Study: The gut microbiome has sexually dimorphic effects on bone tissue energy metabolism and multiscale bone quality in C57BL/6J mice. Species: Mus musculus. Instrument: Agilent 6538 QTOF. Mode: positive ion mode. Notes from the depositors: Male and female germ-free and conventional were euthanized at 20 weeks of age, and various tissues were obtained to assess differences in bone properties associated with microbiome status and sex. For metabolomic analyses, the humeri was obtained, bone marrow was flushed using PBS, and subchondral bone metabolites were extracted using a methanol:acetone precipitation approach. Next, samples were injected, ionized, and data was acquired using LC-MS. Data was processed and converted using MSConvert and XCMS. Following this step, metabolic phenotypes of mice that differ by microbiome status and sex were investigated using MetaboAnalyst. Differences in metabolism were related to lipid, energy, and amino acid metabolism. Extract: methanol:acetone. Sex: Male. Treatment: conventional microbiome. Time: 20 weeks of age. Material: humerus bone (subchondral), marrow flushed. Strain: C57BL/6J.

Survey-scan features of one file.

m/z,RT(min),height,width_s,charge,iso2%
567.294,6.68,2.5e3,7,-,-
725.546,6.71,9.2e3,7,-,-
380.117,6.71,5.2e3,12,-,-
358.136,6.71,4.2e3,8,-,-
125.014,6.71,3.3e3,15,-,-
122.080,6.71,1.9e3,12,-,-
579.838,6.73,8.6e3,5,-,-
309.104,6.73,5.9e3,8,-,-
324.072,6.73,5.7e3,10,-,-
590.302,6.73,5.6e3,5,-,-
261.128,6.73,5.0e3,48,-,-
126.023,6.73,3.6e3,22,-,-
264.109,6.73,3.5e3,8,-,-
192.054,6.75,5.8e3,11,-,-
244.072,6.75,3.7e3,8,-,-
104.954,6.75,2.2e3,35,-,-
124.272,6.75,2.2e3,12,-,-
232.106,6.77,4.3e3,10,-,-
378.139,6.77,3.6e3,7,-,-
200.079,6.80,9.6e3,10,-,-
298.076,6.80,6.3e3,11,-,-
110.005,6.82,4.2e3,26,-,-
126.993,6.82,2.9e3,16,-,-
101.962,6.84,8.3e3,50,-,-
217.103,6.84,3.9e3,5,-,-
589.305,6.84,3.5e3,5,-,-
120.078,6.86,5.9e3,120,-,-
550.375,6.91,7.7e3,5,-,-
658.228,6.91,5.8e3,10,-,-
128.960,6.91,4.9e3,95,-,-
601.850,6.93,7.8e3,5,-,-
612.312,6.93,7.8e3,5,-,-
622.249,6.93,7.5e3,7,-,-
124.998,6.96,3.6e3,19,-,-
110.941,6.96,3.1e3,30,-,-
560.300,6.98,8.1e3,5,-,-
116.069,6.98,5.8e3,57,-,-
120.968,6.98,5.1e3,14,-,-
316.021,7.02,9.6e3,8,-,-
237.987,7.02,8.6e3,11,-,-
586.304,7.02,7.6e3,7,-,-
478.320,7.02,7.0e3,5,-,-
598.263,7.02,6.1e3,8,-,-
603.292,7.02,5.7e3,5,-,-
588.225,7.02,5.1e3,5,-,-
280.073,7.02,4.4e3,7,-,-
580.281,7.05,9.7e3,10,-,-
459.241,7.05,6.1e3,5,-,-
112.987,7.05,5.4e3,8,-,-
217.103,7.07,3.8e3,25,-,-
118.915,7.14,7.9e3,31,-,-
623.864,7.14,7.4e3,5,-,-
417.216,7.14,5.6e3,10,-,-
139.104,7.14,4.5e3,25,-,-
102.088,7.14,3.6e3,67,-,-
236.076,7.16,8.6e3,19,-,-
633.333,7.16,3.5e3,10,-,-
162.943,7.16,3.3e3,7,-,-
146.064,7.18,8.5e3,29,-,-
566.309,7.18,4.8e3,8,-,-
132.075,7.18,3.5e3,78,-,-
122.903,7.18,2.9e3,30,-,-
226.152,7.18,2.7e3,45,-,-
133.036,7.21,4.7e3,18,-,-
127.028,7.21,2.6e3,22,-,-
124.183,7.21,1.9e3,18,-,-
115.960,7.23,5.8e3,86,-,-
186.100,7.23,2.8e3,14,-,-
108.957,7.23,2.0e3,12,-,-
120.097,7.23,1.7e3,8,-,-
147.087,7.25,5.9e3,332,-,-
130.092,7.25,5.4e3,8,-,-
110.005,7.25,3.5e3,49,-,-
212.140,7.27,3.6e3,97,-,-
104.951,7.27,2.3e3,12,-,-
655.340,7.30,3.3e3,11,-,-
439.900,7.32,6.7e3,7,-,-
550.253,7.32,4.9e3,14,-,-
645.875,7.32,4.9e3,5,2,-
123.154,7.32,2.0e3,199,-,-
113.935,7.34,4.6e3,27,-,-
220.854,7.34,3.1e3,18,-,-
162.123,7.34,2.8e3,74,-,-
167.152,7.34,2.7e3,34,-,-
130.048,7.34,2.3e3,7,-,-
217.097,7.36,4.3e3,19,-,-
121.086,7.36,2.9e3,38,-,-
133.964,7.36,2.5e3,20,-,-
114.955,7.43,6.8e3,162,-,-
197.891,7.43,2.3e3,15,-,-
134.093,7.45,3.7e3,56,-,-
160.947,7.45,2.0e3,16,-,-
113.939,7.48,4.0e3,8,-,-
186.105,7.48,2.6e3,16,-,-
221.874,7.48,2.3e3,15,-,-
124.268,7.48,1.9e3,12,-,-
111.943,7.50,6.7e3,15,-,-
667.891,7.52,4.7e3,7,-,-
678.357,7.52,4.4e3,10,-,-
455.240,7.52,3.5e3,5,-,-
139.100,7.52,3.2e3,22,-,-
129.098,7.52,2.4e3,38,-,-
112.046,7.52,2.4e3,40,-,-
305.148,7.52,2.0e3,8,-,-
176.118,7.55,1.7e3,10,-,-
142.974,7.57,4.5e3,316,-,-
149.935,7.57,2.7e3,31,-,-
227.111,7.57,2.7e3,56,-,-
147.108,7.59,6.7e3,52,-,-
185.058,7.59,4.5e3,26,-,-
122.068,7.59,2.2e3,12,-,-
166.092,7.61,2.5e3,20,-,-
104.954,7.61,1.9e3,23,-,-
111.073,7.64,7.1e3,46,-,-
125.984,7.64,3.8e3,84,-,-
237.006,7.64,2.2e3,23,-,-
204.884,7.66,6.0e3,90,-,-
118.082,7.66,2.4e3,33,-,-
200.034,7.66,2.2e3,27,-,-
212.100,7.68,4.5e3,59,-,-
191.072,7.68,4.5e3,49,-,-
130.048,7.68,1.7e3,10,-,-
143.995,7.70,5.3e3,40,-,-
536.238,7.70,4.8e3,15,2,-
153.064,7.70,4.7e3,22,-,-
689.901,7.70,4.0e3,5,-,-
285.089,7.70,2.6e3,49,-,-
242.126,7.70,2.6e3,29,-,-
163.966,7.73,2.1e3,49,-,-
116.951,7.73,1.9e3,11,-,-
111.940,7.75,7.0e3,18,-,-
185.053,7.75,4.0e3,7,-,-
148.110,7.75,3.6e3,135,-,-
110.129,7.75,1.5e3,18,-,-
168.111,7.77,5.5e3,45,-,-
126.101,7.77,5.0e3,52,-,-
133.964,7.77,2.1e3,64,-,-
126.993,7.77,1.6e3,12,-,-
124.214,7.77,1.4e3,10,-,-
139.104,7.80,3.4e3,112,-,-
162.916,7.82,4.8e3,112,-,-
217.103,7.82,4.0e3,20,-,-
178.884,7.82,2.9e3,79,-,-
109.987,7.82,2.9e3,200,-,-
140.915,7.84,3.1e3,52,-,-
122.068,7.84,2.3e3,11,-,-
232.886,7.84,2.2e3,37,-,-
124.256,7.84,1.8e3,11,-,-
114.914,7.86,6.3e3,71,-,-
125.068,7.86,2.5e3,33,-,-
714.394,7.89,9.8e3,8,2,-
230.884,7.89,9.1e3,124,-,-
143.995,7.89,5.0e3,56,-,-
111.943,7.91,5.8e3,34,-,-
153.064,7.91,3.6e3,12,-,-
107.947,7.93,7.2e3,176,-,-
220.854,7.93,2.7e3,12,-,-
160.947,7.93,2.0e3,22,-,-
125.960,7.93,1.9e3,20,-,-
111.088,7.95,1.9e3,14,-,-
118.915,7.98,7.3e3,30,-,-
238.997,7.98,4.9e3,26,-,-
120.933,7.98,3.2e3,25,-,-
116.947,8.00,2.1e3,30,-,-
318.871,8.00,1.9e3,7,-,-
139.117,8.02,3.0e3,29,-,-
220.860,8.02,2.7e3,29,-,-
102.053,8.02,2.4e3,34,-,-
166.128,8.05,3.7e3,64,-,-
198.125,8.05,1.6e3,12,-,-
124.202,8.05,1.4e3,8,-,-
124.260,8.05,1.3e3,8,-,-
498.938,8.07,9.8e3,11,-,-
736.406,8.07,7.2e3,7,2,-
214.115,8.07,1.9e3,7,-,-
231.905,8.09,4.3e3,174,-,-
124.160,8.09,2.5e3,31,-,-
141.953,8.11,6.1e3,155,-,-
120.968,8.11,5.5e3,10,-,-
226.152,8.11,1.8e3,22,-,-
152.901,8.11,1.8e3,12,-,-
665.296,8.14,2.5e3,8,-,-
172.856,8.14,2.2e3,10,-,-
159.965,8.18,1.9e3,20,-,-
110.974,8.18,1.7e3,14,-,-
110.941,8.20,4.7e3,172,-,-
532.170,8.20,3.3e3,14,-,-
172.861,8.20,2.2e3,20,-,-
134.891,8.20,1.7e3,11,-,-
217.103,8.23,5.0e3,19,-,-
111.965,8.23,2.9e3,48,-,-
131.959,8.23,1.9e3,15,-,-
111.940,8.25,5.8e3,57,-,-
758.416,8.25,5.6e3,8,2,-
511.956,8.25,3.6e3,7,-,-
116.951,8.25,2.4e3,14,-,-
167.152,8.27,2.0e3,41,-,-
149.935,8.27,1.9e3,31,-,-
124.163,8.29,2.4e3,22,-,-
122.080,8.29,1.7e3,10,-,-
